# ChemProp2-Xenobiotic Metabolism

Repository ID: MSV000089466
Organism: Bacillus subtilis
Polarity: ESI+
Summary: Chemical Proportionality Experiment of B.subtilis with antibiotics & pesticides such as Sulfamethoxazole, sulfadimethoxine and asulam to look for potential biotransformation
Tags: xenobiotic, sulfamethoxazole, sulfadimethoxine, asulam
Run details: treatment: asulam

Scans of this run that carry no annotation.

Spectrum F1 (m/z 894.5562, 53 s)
74.0971:76.9
147.1856:16.9
183.1624:100.0
185.1596:30.9
292.2268:7.3
294.2243:8.2
303.3335:7.6
401.2931:10.8
403.2916:24.8
405.2836:5.2

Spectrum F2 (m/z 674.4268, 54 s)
74.0971:100.0
147.1855:13.6
183.1622:76.9
185.1592:15.1
227.0506:4.2

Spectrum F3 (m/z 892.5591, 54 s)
65.9315:4.8
74.0971:67.6
91.8887:4.5
143.9927:4.5
147.1859:9.7
183.1624:100.0
185.1593:20.6
224.2023:5.8
292.2252:9.1
327.3667:4.8
401.2929:21.0
403.2901:19.9
621.2198:4.6
853.6387:5.3

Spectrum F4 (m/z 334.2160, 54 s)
57.0706:10.5
74.0971:100.0
197.1286:20.8
261.1268:4.5
314.0795:4.4

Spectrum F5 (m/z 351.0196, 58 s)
107.0495:11.4
209.0008:10.9
261.9803:14.3
315.0418:4.3
333.0530:100.0
351.0193:68.8

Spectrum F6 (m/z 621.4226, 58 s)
74.0971:100.0
147.1860:11.0
183.1623:43.0
185.1589:8.7
333.0535:57.1
361.0501:9.8

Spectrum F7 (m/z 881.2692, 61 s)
101.0177:5.4
112.1360:5.4
218.2627:13.4
281.9720:5.6
303.3302:7.7
332.0570:7.4
333.0534:100.0
334.0578:13.1
341.0599:15.1
343.0645:7.0
359.0245:13.4
359.0708:36.9
360.0290:17.3
360.0739:6.2
361.0198:89.2
362.0508:7.0
379.0331:6.3
575.1550:10.0

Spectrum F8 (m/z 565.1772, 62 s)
70.0657:4.6
235.0190:4.3
323.0775:8.5
341.0613:26.2
359.0717:100.0
369.0561:26.4
519.1710:10.4
537.1821:26.9

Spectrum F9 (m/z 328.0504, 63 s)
70.0658:8.5
151.1231:4.7
187.9561:14.2
205.9666:16.9
226.0527:4.3
244.0190:8.0
259.0297:9.1
261.9806:4.8
262.0294:5.1
269.0582:4.1
287.0242:14.4
305.0349:100.0
328.0511:4.3

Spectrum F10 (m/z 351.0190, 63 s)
107.0496:12.0
209.0008:12.3
261.9802:13.8
315.0427:4.7
333.0530:100.0
351.0193:67.7

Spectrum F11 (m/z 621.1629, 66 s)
74.0971:10.4
183.1621:6.1
209.0008:5.3
333.0531:100.0
361.0496:23.7
575.1563:4.3

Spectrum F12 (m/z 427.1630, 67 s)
70.0659:7.2
72.0814:51.8
98.0604:9.9
156.0114:11.2
169.1330:4.9
197.1285:100.0
